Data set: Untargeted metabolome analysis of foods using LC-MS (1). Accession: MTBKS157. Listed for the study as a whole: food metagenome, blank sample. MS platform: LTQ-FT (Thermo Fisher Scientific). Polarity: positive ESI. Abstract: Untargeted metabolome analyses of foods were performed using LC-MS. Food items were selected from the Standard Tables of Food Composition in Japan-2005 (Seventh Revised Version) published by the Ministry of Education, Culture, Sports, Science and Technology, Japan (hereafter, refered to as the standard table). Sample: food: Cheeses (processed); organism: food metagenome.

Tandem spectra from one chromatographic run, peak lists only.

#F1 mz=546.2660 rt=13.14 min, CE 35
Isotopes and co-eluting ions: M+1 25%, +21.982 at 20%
Large, >30%	249.1643 / 267.1117 / 284.1868 / 391.2410 / 500.4570 / 528.2755
Medium, 5-30%	220.1988 / 248.0797 / 262.9591 / 266.1125 / 444.9457 / 447.3179 / 511.3018 / 529.3785

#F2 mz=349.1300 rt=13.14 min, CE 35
Large, >30%	175.0748
Small, <5%	129.9715 / 157.0080 / 158.0952 / 237.0815 / 317.1374 / 331.1863 / 333.3517 / 337.1221

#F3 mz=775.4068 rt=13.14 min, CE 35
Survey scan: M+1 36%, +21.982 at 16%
Large, >30%	602.4009 / 620.4764 / 638.4796 / 757.4645 / 758.4820
Medium, 5-30%	447.3328 / 492.3303 / 541.3234 / 546.3948 / 585.3765 / 603.4281 / 647.3792 / 739.3417 / 740.5156

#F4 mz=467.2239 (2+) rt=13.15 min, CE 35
Large, >30%	380.4016 / 458.4091
Medium, 5-30%	312.0506 / 371.3485 / 622.4438
Small, <5%	284.0858 / 285.1606 / 338.2817 / 449.5197 / 595.4498 / 623.4706 / 650.4383 / 769.3149 / 770.5604

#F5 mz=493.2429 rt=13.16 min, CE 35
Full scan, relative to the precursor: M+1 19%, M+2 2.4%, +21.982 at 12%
Large, >30%	215.9846 / 347.1693 / 365.2028 / 475.2971 / 476.3612
Medium, 5-30%	188.0795 / 226.1111 / 243.2118 / 327.2719 / 330.1462 / 344.2377 / 348.2560 / 457.3841 / 458.3323

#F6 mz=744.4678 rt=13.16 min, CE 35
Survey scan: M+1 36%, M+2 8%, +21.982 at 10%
Large, >30%	616.4509
Medium, 5-30%	484.3515 / 598.5814 / 599.4655 / 726.5630 / 727.5825
Small, <5%	442.5225 / 502.3845 / 572.4059 / 579.5965 / 597.5535 / 692.7597 / 700.6577 / 709.5825

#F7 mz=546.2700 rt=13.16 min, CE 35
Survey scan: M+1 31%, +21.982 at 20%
Large, >30%	248.1397 / 249.1994 / 263.0958 / 267.1538 / 284.1768 / 391.1618 / 500.2876 / 528.2603 / 529.3351
Medium, 5-30%	221.0102 / 266.1673 / 447.2500 / 457.1617 / 511.3878

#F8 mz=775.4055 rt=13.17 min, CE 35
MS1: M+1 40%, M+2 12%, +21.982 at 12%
Large, >30%	602.4942 / 603.4719 / 620.3785 / 638.5163 / 647.4849 / 757.5229
Medium, 5-30%	440.3617 / 447.3597 / 492.4298 / 546.4355 / 576.3375 / 585.3594 / 739.4537 / 758.5486

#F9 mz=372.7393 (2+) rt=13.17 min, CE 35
Large, >30%	355.0826 / 363.8137 / 364.5548 / 598.4952 / 599.4489 / 616.4885 / 631.5039
Medium, 5-30%	316.3907 / 484.4063 / 513.4854 / 530.5204 / 596.5784 / 614.5420 / 615.5524

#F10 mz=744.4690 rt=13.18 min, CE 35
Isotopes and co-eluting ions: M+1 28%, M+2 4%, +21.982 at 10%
Large, >30%	599.5670 / 616.4476
Medium, 5-30%	484.3838 / 598.6127 / 726.5356 / 727.5993
Small, <5%	371.2877 / 501.4733 / 555.3629 / 572.3804 / 597.5659 / 700.4009 / 709.5634

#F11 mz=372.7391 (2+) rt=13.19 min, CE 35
Large, >30%	364.1388 / 598.3884 / 599.4135 / 616.3449
Medium, 5-30%	316.3496 / 354.7082 / 355.3358 / 364.8686 / 484.2225 / 530.4600 / 596.4230 / 613.5591 / 614.4818 / 631.4902

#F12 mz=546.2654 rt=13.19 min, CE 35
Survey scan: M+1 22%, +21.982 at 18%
Large, >30%	249.1355 / 263.0214 / 267.1677 / 284.1270 / 391.2250 / 500.3201 / 528.2563 / 529.3813
Medium, 5-30%	156.0177 / 235.1790 / 248.0943 / 266.1414 / 447.2005 / 511.3435

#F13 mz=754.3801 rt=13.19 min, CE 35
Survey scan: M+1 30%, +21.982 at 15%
Large, >30%	554.4283 / 617.4448
Medium, 5-30%	417.3124 / 425.4529 / 486.3251 / 536.4205 / 599.4317 / 719.4360 / 736.4837 / 737.4684
Small, <5%	399.3074 / 571.4703 / 582.5399 / 694.5436

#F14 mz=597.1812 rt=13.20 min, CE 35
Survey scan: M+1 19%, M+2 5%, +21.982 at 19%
Large, >30%	480.0028
Medium, 5-30%	318.9384 / 479.3812 / 500.5870 / 523.5914 / 537.2180 / 538.3549 / 547.9235 / 552.2440 / 553.3091 / 559.3212 / 578.1015 / 579.2154 / 587.4726

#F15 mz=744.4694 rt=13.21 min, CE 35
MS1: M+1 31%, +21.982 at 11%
Large, >30%	616.4632
Medium, 5-30%	598.6087 / 599.4913 / 726.5749 / 727.5258
Small, <5%	371.3244 / 484.2814 / 572.5717 / 700.4357 / 709.6669

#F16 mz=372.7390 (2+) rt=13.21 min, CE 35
Large, >30%	355.0861 / 364.2298 / 598.4477
Medium, 5-30%	316.2339 / 484.3018 / 513.4803 / 530.4340 / 596.4613 / 599.4553 / 613.4714 / 614.4827 / 616.4575 / 617.5893 / 631.5084

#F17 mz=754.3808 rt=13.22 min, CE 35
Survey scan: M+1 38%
Large, >30%	554.4086 / 617.4479
Medium, 5-30%	417.3232 / 425.3947 / 486.4108 / 571.3511 / 599.3508 / 736.4251 / 737.5013
Small, <5%	504.3121 / 536.3995 / 582.4698 / 694.3802 / 719.3951

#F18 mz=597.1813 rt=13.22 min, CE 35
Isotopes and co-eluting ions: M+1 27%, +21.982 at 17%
Large, >30%	480.1071
Medium, 5-30%	319.0767 / 450.1874 / 468.2750 / 479.3508 / 500.4963 / 521.3500 / 538.2768 / 548.1960 / 556.0521 / 560.2632 / 561.2130 / 578.4362 / 579.5670

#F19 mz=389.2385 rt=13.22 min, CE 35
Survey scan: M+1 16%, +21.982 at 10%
Large, >30%	129.0334 / 242.1659 / 261.0941 / 372.3320
Medium, 5-30%	147.9298 / 197.1937 / 225.0190 / 371.2581 / 380.3061
Small, <5%	224.0545 / 243.1316 / 320.3737 / 325.3066 / 354.3091

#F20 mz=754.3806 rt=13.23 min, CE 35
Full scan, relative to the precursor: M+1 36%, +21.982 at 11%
Large, >30%	554.4788 / 617.5026
Medium, 5-30%	417.2996 / 425.4234 / 486.3409 / 571.3531 / 599.4429 / 719.4716 / 736.5903 / 737.4449
Small, <5%	504.4937 / 536.4402 / 537.2923 / 694.4474

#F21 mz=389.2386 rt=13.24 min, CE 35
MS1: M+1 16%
Large, >30%	129.0770 / 242.2309 / 261.1172 / 372.3368
Medium, 5-30%	148.0884 / 197.1863 / 225.2396 / 371.3130 / 379.6561
Small, <5%	325.3711 / 353.3124 / 354.3595 / 374.6611 / 380.3775

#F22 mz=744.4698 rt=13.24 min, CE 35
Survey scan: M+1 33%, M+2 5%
Large, >30%	616.4511 / 617.5797 / 727.5308
Medium, 5-30%	598.5142 / 599.4905 / 600.4172 / 726.5598 / 728.5888
Small, <5%	371.3315 / 372.3066 / 484.4451 / 485.4471 / 700.6467 / 701.6304

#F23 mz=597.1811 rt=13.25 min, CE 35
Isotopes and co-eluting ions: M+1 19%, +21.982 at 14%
Large, >30%	479.8046 / 480.4613
Medium, 5-30%	319.1642 / 404.4918 / 443.2003 / 500.7669 / 521.2670 / 538.3856 / 552.9458 / 560.5088 / 561.3853 / 578.3499 / 579.5021 / 586.0159

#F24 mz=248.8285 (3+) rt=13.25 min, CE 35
Large, >30%	316.3613
Medium, 5-30%	265.8430 / 321.2205
Small, <5%	85.9797 / 299.5224 / 307.4225 / 308.6127 / 321.8498 / 503.5110

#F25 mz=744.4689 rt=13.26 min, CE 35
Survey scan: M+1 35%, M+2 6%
Large, >30%	599.3689 / 616.5031 / 617.6004 / 727.5447
Medium, 5-30%	600.4222 / 726.5652 / 728.5822
Small, <5%	371.4076 / 484.3739 / 485.4533 / 700.6472 / 701.5833 / 709.5901 / 710.6039

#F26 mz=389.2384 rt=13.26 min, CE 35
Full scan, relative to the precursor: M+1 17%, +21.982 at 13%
Large, >30%	129.0437 / 242.1512 / 261.1091 / 371.2392 / 372.2649
Medium, 5-30%	197.1410 / 225.1136
Small, <5%	147.9608 / 243.1923 / 320.3792 / 325.3517 / 327.3367 / 353.3609 / 354.3538

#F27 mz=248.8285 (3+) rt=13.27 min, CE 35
Large, >30%	316.3614
Medium, 5-30%	265.8193 / 321.3662
Small, <5%	85.8929 / 215.0678 / 299.4932 / 307.5367 / 308.9082

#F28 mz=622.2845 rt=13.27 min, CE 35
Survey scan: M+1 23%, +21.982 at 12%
Large, >30%	457.2678 / 475.3588 / 604.3247 / 605.4081
Medium, 5-30%	279.1274 / 329.1631 / 347.1960 / 410.2057 / 427.3088 / 458.3044 / 476.2780 / 494.1892 / 586.4696 / 587.3732

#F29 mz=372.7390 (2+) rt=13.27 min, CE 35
Large, >30%	364.1537 / 598.4579 / 599.5347
Medium, 5-30%	316.2410 / 355.1781 / 365.0570 / 484.4295 / 513.4099 / 530.4755 / 613.5549 / 614.5722 / 616.4529 / 617.4692 / 631.5203

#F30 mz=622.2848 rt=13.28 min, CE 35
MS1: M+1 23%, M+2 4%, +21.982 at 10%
Large, >30%	604.3400 / 605.3405
Medium, 5-30%	243.1665 / 279.1642 / 347.0845 / 374.2833 / 414.2252 / 440.3488 / 457.2805 / 458.2802 / 475.2506 / 476.2463 / 494.3228 / 587.3282

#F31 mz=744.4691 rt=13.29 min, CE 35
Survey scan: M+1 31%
Large, >30%	616.4809 / 617.4969 / 727.6137
Medium, 5-30%	599.4991 / 600.4771 / 726.5471 / 728.7032
Small, <5%	354.3276 / 371.2863 / 484.3644 / 485.3977 / 598.6412 / 700.5722 / 710.5528

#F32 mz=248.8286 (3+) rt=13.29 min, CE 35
Large, >30%	316.3875
Medium, 5-30%	321.3817
Small, <5%	85.9524 / 215.0011 / 265.7232 / 266.3311 / 299.1601 / 307.5669 / 308.7880 / 485.3499

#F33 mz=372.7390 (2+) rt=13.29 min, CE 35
Large, >30%	355.0841 / 364.0982 / 598.4125 / 599.5576 / 616.4180
Medium, 5-30%	351.0392 / 364.8450 / 484.3980 / 530.5285 / 596.5180 / 613.5067 / 614.4775 / 631.4640 / 632.5762

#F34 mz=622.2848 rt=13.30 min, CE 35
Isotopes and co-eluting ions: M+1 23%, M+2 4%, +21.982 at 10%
Large, >30%	604.3702 / 605.3527
Medium, 5-30%	243.1652 / 279.0948 / 329.1857 / 347.0851 / 440.3081 / 457.3333 / 458.2873 / 475.2960 / 476.2274 / 494.2828 / 587.4329 / 606.3998

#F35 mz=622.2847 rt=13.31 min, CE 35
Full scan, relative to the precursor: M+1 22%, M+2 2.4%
Large, >30%	604.3491 / 605.3290
Medium, 5-30%	243.2043 / 279.1260 / 329.0910 / 347.2280 / 414.3015 / 440.1066 / 457.2582 / 458.2588 / 475.3063 / 476.2565 / 494.3024 / 587.3342

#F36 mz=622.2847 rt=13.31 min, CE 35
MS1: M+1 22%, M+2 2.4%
Large, >30%	604.4116 / 605.3349
Medium, 5-30%	279.1624 / 347.1008 / 414.2827 / 440.2888 / 457.3407 / 458.2407 / 475.2998 / 476.2812 / 477.2288 / 494.0791 / 587.3613 / 606.4288

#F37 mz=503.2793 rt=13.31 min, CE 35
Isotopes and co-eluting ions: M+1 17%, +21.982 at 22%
Large, >30%	275.1612 / 388.2867 / 486.4094
Medium, 5-30%	242.2284 / 339.2388 / 357.2670 / 371.2909 / 468.3251 / 485.4323
Small, <5%	229.0424 / 258.1609 / 386.1860 / 459.4344 / 467.2855

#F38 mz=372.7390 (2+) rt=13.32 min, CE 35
Large, >30%	355.1009 / 364.1700 / 598.4127
Medium, 5-30%	187.1858 / 316.2219 / 350.9912 / 364.9939 / 513.5832 / 530.4943 / 599.4760 / 613.5549 / 614.5259 / 616.5175 / 631.5560

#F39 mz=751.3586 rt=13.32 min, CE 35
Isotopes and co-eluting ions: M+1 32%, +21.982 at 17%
Large, >30%	518.4232 / 569.3553 / 605.4288 / 733.4280
Medium, 5-30%	240.1945 / 355.3159 / 362.3469 / 390.2680 / 491.4249 / 587.3862 / 588.5296 / 707.1783 / 716.4687 / 734.3734

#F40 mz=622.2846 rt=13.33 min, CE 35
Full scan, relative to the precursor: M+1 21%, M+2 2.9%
Large, >30%	604.4092 / 605.3446
Medium, 5-30%	216.1085 / 279.0767 / 347.1044 / 414.2523 / 440.2885 / 457.2786 / 458.2636 / 475.2782 / 476.2990 / 494.2478 / 587.3407 / 606.3872

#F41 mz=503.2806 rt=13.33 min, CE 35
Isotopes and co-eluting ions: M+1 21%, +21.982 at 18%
Large, >30%	275.1637 / 388.3034 / 485.4441 / 486.3892
Medium, 5-30%	242.1548 / 258.1778 / 339.2472 / 357.3604 / 467.8757 / 468.5383
Small, <5%	200.9914 / 229.1151 / 241.1488 / 371.2847

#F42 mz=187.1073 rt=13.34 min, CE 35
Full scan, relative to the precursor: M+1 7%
Large, >30%	115.9430
Small, <5%	168.9227

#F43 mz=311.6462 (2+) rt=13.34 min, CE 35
Large, >30%	302.7932 / 475.2748
Medium, 5-30%	148.0314 / 287.7744 / 457.3186 / 458.3556
Small, <5%	130.0381 / 224.1280 / 279.0078 / 288.7287 / 293.8777 / 303.7558 / 344.2397 / 460.3260

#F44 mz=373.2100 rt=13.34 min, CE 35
Large, >30%	187.1147 / 364.1131
Medium, 5-30%	316.2677 / 351.0272 / 354.8022 / 364.8630
Small, <5%	129.0230 / 130.0254 / 146.9933 / 215.1696 / 261.1977 / 316.8861 / 333.2420 / 345.9039

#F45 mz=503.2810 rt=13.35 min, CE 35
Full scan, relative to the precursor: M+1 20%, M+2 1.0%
Large, >30%	275.2106 / 357.1873 / 388.2769 / 486.4231
Medium, 5-30%	242.2353 / 258.1949 / 339.3387 / 467.4672 / 468.3397 / 485.4444
Small, <5%	146.9261 / 201.1451 / 229.0050 / 371.3344

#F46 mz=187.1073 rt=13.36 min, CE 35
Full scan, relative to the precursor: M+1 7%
Large, >30%	116.0323
Small, <5%	169.0019

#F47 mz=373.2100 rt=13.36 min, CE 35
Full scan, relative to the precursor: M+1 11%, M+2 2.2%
Large, >30%	187.1094 / 355.1166 / 364.1193
Medium, 5-30%	215.0711 / 346.1804 / 351.1005 / 355.9835 / 364.8907
Small, <5%	129.1659 / 146.9975 / 321.1966 / 329.8538 / 333.2466 / 356.9119

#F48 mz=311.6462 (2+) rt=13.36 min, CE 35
Large, >30%	302.7596 / 475.2678
Medium, 5-30%	147.9924 / 293.8733 / 457.2288 / 458.2851
Small, <5%	129.8975 / 238.0689 / 279.1578 / 287.7453 / 288.6665 / 303.7592 / 344.2111 / 460.4803

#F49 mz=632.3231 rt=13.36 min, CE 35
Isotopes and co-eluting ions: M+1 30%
Large, >30%	614.4197
Medium, 5-30%	358.1175 / 388.2714 / 468.2654 / 486.3744 / 503.4678
Small, <5%	242.0228 / 245.0347 / 275.2743 / 339.8878 / 450.3210 / 596.4205 / 597.4714 / 615.3528

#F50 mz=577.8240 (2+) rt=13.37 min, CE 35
Large, >30%	569.1042
Medium, 5-30%	244.0837 / 509.5394 / 560.3790 / 893.6039 / 894.6447 / 911.5779 / 920.5760
Small, <5%	235.1756 / 496.0814 / 677.5934 / 774.4460 / 807.5428 / 912.6721

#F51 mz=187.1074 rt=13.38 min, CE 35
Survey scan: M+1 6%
Large, >30%	115.9143

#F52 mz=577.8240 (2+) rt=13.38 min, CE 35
Large, >30%	569.1055
Medium, 5-30%	244.1738 / 509.6298 / 570.0152 / 893.5504 / 911.6061 / 912.5823 / 920.6240
Small, <5%	235.0727 / 496.0659 / 505.0149 / 560.6285 / 894.6150 / 921.7286

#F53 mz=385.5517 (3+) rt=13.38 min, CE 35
Large, >30%	337.0386 / 370.6569 / 456.5733 / 505.0575
Medium, 5-30%	244.1391 / 327.8194 / 342.6417 / 374.1220 / 447.5414 / 495.8895 / 500.8299 / 509.6223 / 513.5984 / 569.5897

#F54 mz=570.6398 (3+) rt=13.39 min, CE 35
Large, >30%	512.9590 / 647.2342 / 734.2040
Medium, 5-30%	244.1010 / 464.2993 / 507.1971 / 509.6390 / 522.3103 / 559.2143 / 693.5060 / 725.2850 / 735.1693 / 774.6031
Small, <5%	675.4811

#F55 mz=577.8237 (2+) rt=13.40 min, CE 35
Large, >30%	569.1339
Medium, 5-30%	244.1470 / 509.5798 / 560.1992 / 893.6614 / 911.6169 / 912.6005 / 920.6613
Small, <5%	235.1400 / 496.1128 / 505.1260 / 570.0338 / 894.6235 / 1017.5833

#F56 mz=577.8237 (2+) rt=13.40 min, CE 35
Large, >30%	569.1324
Medium, 5-30%	244.2046 / 509.6337 / 570.0391 / 893.6157 / 894.6166 / 911.5980 / 920.5644
Small, <5%	235.1749 / 500.6401 / 504.9283 / 560.5225 / 912.7095 / 921.6094

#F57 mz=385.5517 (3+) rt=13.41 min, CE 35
Large, >30%	337.0047 / 370.6241 / 456.5526 / 505.0423
Medium, 5-30%	244.1945 / 327.6917 / 342.8045 / 374.0076 / 447.5955 / 496.0609 / 500.8235 / 509.5715 / 513.6812 / 569.5461

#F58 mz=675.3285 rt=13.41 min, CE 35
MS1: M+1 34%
Large, >30%	528.3589 / 546.3995 / 657.6377 / 658.4322
Medium, 5-30%	399.2851 / 458.3046 / 472.2942 / 500.4404 / 511.3102 / 529.3760 / 656.6747
Small, <5%	241.1909 / 269.0546 / 473.4083

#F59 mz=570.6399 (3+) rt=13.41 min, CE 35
Large, >30%	512.9528 / 647.1935 / 734.2318
Medium, 5-30%	244.1929 / 507.1934 / 509.5197 / 522.2007 / 559.1297 / 693.4250 / 725.3107 / 735.1423
Small, <5%	464.1292 / 516.3904 / 774.4578

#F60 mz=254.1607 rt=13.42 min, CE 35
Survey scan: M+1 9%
Large, >30%	194.1491 / 195.0984 / 237.0915
Small, <5%	209.1712 / 212.0800 / 220.1632
